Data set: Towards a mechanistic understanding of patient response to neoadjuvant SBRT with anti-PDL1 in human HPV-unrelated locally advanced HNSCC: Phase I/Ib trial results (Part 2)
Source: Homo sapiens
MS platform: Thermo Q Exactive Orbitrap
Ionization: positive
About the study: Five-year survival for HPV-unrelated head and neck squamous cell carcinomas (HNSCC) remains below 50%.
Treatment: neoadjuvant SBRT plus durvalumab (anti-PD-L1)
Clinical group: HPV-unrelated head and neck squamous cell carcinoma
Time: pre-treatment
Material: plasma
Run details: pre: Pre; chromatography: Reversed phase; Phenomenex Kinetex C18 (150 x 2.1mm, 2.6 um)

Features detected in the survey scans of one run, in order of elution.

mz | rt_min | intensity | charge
865.523 | 2.69 | 1.8e3 | -
285.334 | 2.69 | 1.8e3 | -
116.071 | 2.69 | 1.6e3 | -
139.988 | 2.70 | 5.4e4 | -
568.339 | 2.70 | 2.6e4 | 1
787.664 | 2.70 | 6.0e3 | -
808.076 | 2.70 | 4.8e3 | -
209.013 | 2.70 | 4.5e3 | -
293.098 | 2.70 | 2.3e3 | -
182.018 | 2.70 | 2.3e3 | -
817.590 | 2.70 | 1.7e3 | -
494.324 | 2.71 | 5.7e3 | 1
857.585 | 2.71 | 2.9e3 | -
785.083 | 2.71 | 2.7e3 | -
380.255 | 2.71 | 1.9e3 | -
111.020 | 2.72 | 6.7e4 | -
184.985 | 2.72 | 2.8e4 | -
91.006 | 2.72 | 2.9e3 | -
186.981 | 2.73 | 1.1e4 | -
158.986 | 2.73 | 3.7e3 | -
112.519 | 2.73 | 3.3e3 | -
130.095 | 2.73 | 1.8e3 | -
814.535 | 2.73 | 1.6e3 | -
84.057 | 2.74 | 1.3e4 | -
179.093 | 2.74 | 1.1e4 | -
796.076 | 2.74 | 5.1e3 | -
833.649 | 2.74 | 3.8e3 | -
614.484 | 2.74 | 3.5e3 | -
120.055 | 2.74 | 2.4e3 | -
87.055 | 2.74 | 2.3e3 | -
791.575 | 2.74 | 2.3e3 | -
90.091 | 2.74 | 1.2e3 | -
84.064 | 2.75 | 9.6e4 | -
705.582 | 2.75 | 1.1e4 | -
163.133 | 2.75 | 9.2e3 | -
85.084 | 2.75 | 8.5e3 | -
132.035 | 2.75 | 7.0e3 | -
227.010 | 2.75 | 3.6e3 | -
182.022 | 2.75 | 3.4e3 | -
407.747 | 2.75 | 3.1e3 | -
132.102 | 2.75 | 2.5e3 | -
116.143 | 2.75 | 2.5e3 | -
79.021 | 2.75 | 2.5e3 | -
228.232 | 2.75 | 2.1e3 | -
214.253 | 2.75 | 1.9e3 | -
131.533 | 2.75 | 5.2e4 | -
326.305 | 2.75 | 4.7e3 | -
112.021 | 2.75 | 3.0e3 | -
102.055 | 2.75 | 1.7e3 | -
165.983 | 2.75 | 1.2e3 | -
796.618 | 2.76 | 4.7e3 | -
771.068 | 2.76 | 2.7e3 | -
820.490 | 2.76 | 2.0e3 | -
70.048 | 2.76 | 1.4e3 | -
111.519 | 2.77 | 3.1e4 | -
181.014 | 2.77 | 2.7e4 | -
311.305 | 2.77 | 1.2e4 | -
482.405 | 2.77 | 7.8e3 | -
140.996 | 2.77 | 3.4e3 | -
107.070 | 2.77 | 3.4e3 | -
690.562 | 2.77 | 3.1e3 | -
216.986 | 2.77 | 2.0e3 | -
549.412 | 2.77 | 1.8e3 | -
786.600 | 2.78 | 2.3e5 | 1
468.308 | 2.78 | 2.3e4 | 1
454.292 | 2.78 | 1.3e4 | 1
792.553 | 2.78 | 1.2e4 | -
734.569 | 2.78 | 1.1e4 | -
183.010 | 2.78 | 1.1e4 | -
207.017 | 2.78 | 1.0e4 | -
438.379 | 2.78 | 8.6e3 | -
394.353 | 2.78 | 8.4e3 | 1
814.624 | 2.78 | 8.4e3 | -
216.981 | 2.78 | 7.1e3 | -
570.457 | 2.78 | 5.3e3 | -
490.290 | 2.78 | 4.5e3 | -
476.274 | 2.78 | 3.9e3 | -
399.308 | 2.78 | 3.9e3 | -
788.669 | 2.78 | 3.1e3 | -
819.571 | 2.78 | 2.7e3 | -
743.575 | 2.78 | 2.6e3 | -
797.528 | 2.78 | 2.5e3 | -
240.232 | 2.78 | 1.7e3 | -
140.082 | 2.79 | 2.2e4 | -
526.431 | 2.79 | 7.0e3 | -
355.282 | 2.79 | 5.6e3 | -
824.556 | 2.79 | 5.5e3 | -
443.334 | 2.79 | 4.8e3 | -
152.082 | 2.79 | 4.7e3 | -
798.539 | 2.79 | 3.8e3 | -
793.054 | 2.79 | 2.9e3 | -
106.957 | 2.79 | 1.6e3 | -
337.167 | 2.80 | 1.2e4 | -
339.163 | 2.80 | 3.5e3 | -
281.247 | 2.80 | 2.5e3 | -
213.142 | 2.81 | 1.3e3 | -
90.091 | 2.81 | 1.3e3 | -
350.326 | 2.81 | 4.2e3 | -
354.337 | 2.81 | 1.6e3 | -
700.572 | 2.82 | 5.6e3 | -
797.622 | 2.82 | 3.8e3 | -
85.067 | 2.82 | 2.4e3 | -
133.033 | 2.82 | 2.3e3 | -
130.050 | 2.82 | 2.2e3 | -
151.097 | 2.82 | 1.7e3 | -
184.112 | 2.82 | 1.4e3 | -
269.226 | 2.83 | 2.0e5 | 1
788.611 | 2.83 | 4.8e4 | -
811.666 | 2.83 | 2.4e4 | 1
757.557 | 2.83 | 1.9e4 | -
785.650 | 2.83 | 1.7e4 | -
480.308 | 2.83 | 1.6e4 | 1
768.589 | 2.83 | 1.1e4 | -
111.522 | 2.83 | 7.4e3 | -
689.558 | 2.83 | 7.3e3 | -
346.009 | 2.83 | 4.7e3 | -
767.573 | 2.83 | 4.6e3 | -
724.544 | 2.83 | 4.3e3 | -
103.050 | 2.83 | 3.4e3 | -
112.519 | 2.83 | 3.3e3 | -
531.407 | 2.83 | 3.2e3 | -
751.573 | 2.83 | 3.0e3 | -
722.553 | 2.83 | 2.5e3 | -
791.577 | 2.83 | 2.5e3 | -
184.069 | 2.83 | 2.3e3 | -
781.616 | 2.83 | 2.2e3 | -
326.378 | 2.83 | 1.9e3 | -
87.092 | 2.83 | 1.8e3 | -
544.339 | 2.84 | 1.2e5 | 1
566.321 | 2.84 | 2.5e4 | 1
217.979 | 2.84 | 9.0e3 | -
482.360 | 2.84 | 5.4e3 | -
120.025 | 2.84 | 4.5e3 | -
98.984 | 2.84 | 3.0e3 | -
502.290 | 2.84 | 2.8e3 | -
838.628 | 2.84 | 2.6e3 | -
182.962 | 2.84 | 1.5e3 | -
123.941 | 2.84 | 1.5e3 | -
148.112 | 2.84 | 1.5e3 | -
172.103 | 2.84 | 1.4e3 | -
542.321 | 2.85 | 1.1e4 | 1
208.015 | 2.85 | 4.7e3 | -
809.083 | 2.85 | 2.8e3 | -
773.653 | 2.85 | 1.9e3 | -
553.389 | 2.85 | 1.8e3 | -
214.180 | 2.85 | 1.5e3 | -
216.986 | 2.85 | 1.4e3 | -
84.057 | 2.86 | 1.2e4 | -
256.263 | 2.86 | 6.9e3 | -
733.557 | 2.86 | 2.5e3 | -
766.536 | 2.86 | 2.5e3 | -
195.993 | 2.86 | 2.3e3 | -
188.978 | 2.86 | 1.9e3 | -
753.053 | 2.86 | 1.8e3 | -
148.935 | 2.86 | 1.2e3 | -
81.045 | 2.87 | 6.5e4 | -
140.082 | 2.87 | 5.2e4 | -
198.017 | 2.87 | 2.2e3 | -
520.339 | 2.87 | 4.4e4 | 1
756.553 | 2.87 | 4.4e4 | -
730.538 | 2.87 | 6.9e3 | -
779.539 | 2.87 | 5.3e3 | -
82.065 | 2.87 | 4.8e3 | -
770.602 | 2.87 | 4.6e3 | -
512.334 | 2.87 | 4.5e3 | -
809.650 | 2.87 | 3.2e3 | -
834.653 | 2.87 | 2.0e3 | -
841.528 | 2.87 | 1.9e3 | -
121.023 | 2.87 | 1.9e3 | -
185.989 | 2.87 | 1.7e3 | -
106.957 | 2.87 | 1.6e3 | -
752.557 | 2.88 | 5.0e3 | -
706.589 | 2.88 | 2.5e3 | -
218.978 | 2.88 | 2.4e3 | -
226.035 | 2.88 | 2.2e3 | -
112.519 | 2.88 | 1.9e3 | -
185.007 | 2.88 | 1.8e3 | -
793.589 | 2.88 | 1.7e3 | -
179.064 | 2.88 | 1.7e3 | -
137.082 | 2.89 | 3.0e3 | -
192.138 | 2.89 | 1.6e3 | -
282.279 | 2.90 | 1.0e4 | -
76.039 | 2.90 | 5.2e3 | -
116.082 | 2.90 | 1.7e3 | -
134.071 | 2.91 | 3.7e3 | -
753.558 | 2.91 | 3.6e3 | -
200.093 | 2.91 | 2.4e3 | -
252.195 | 2.91 | 1.5e3 | -
407.748 | 2.92 | 2.3e3 | -
120.102 | 2.92 | 1.8e3 | -
176.953 | 2.93 | 3.3e3 | -
779.602 | 2.93 | 1.3e3 | -
215.983 | 2.93 | 1.8e4 | -
723.540 | 2.93 | 1.0e4 | -
210.128 | 2.93 | 6.7e3 | -
835.664 | 2.93 | 5.1e3 | -
824.555 | 2.93 | 4.4e3 | -
727.570 | 2.93 | 2.7e3 | -
218.104 | 2.93 | 2.7e3 | -
840.522 | 2.93 | 2.4e3 | -
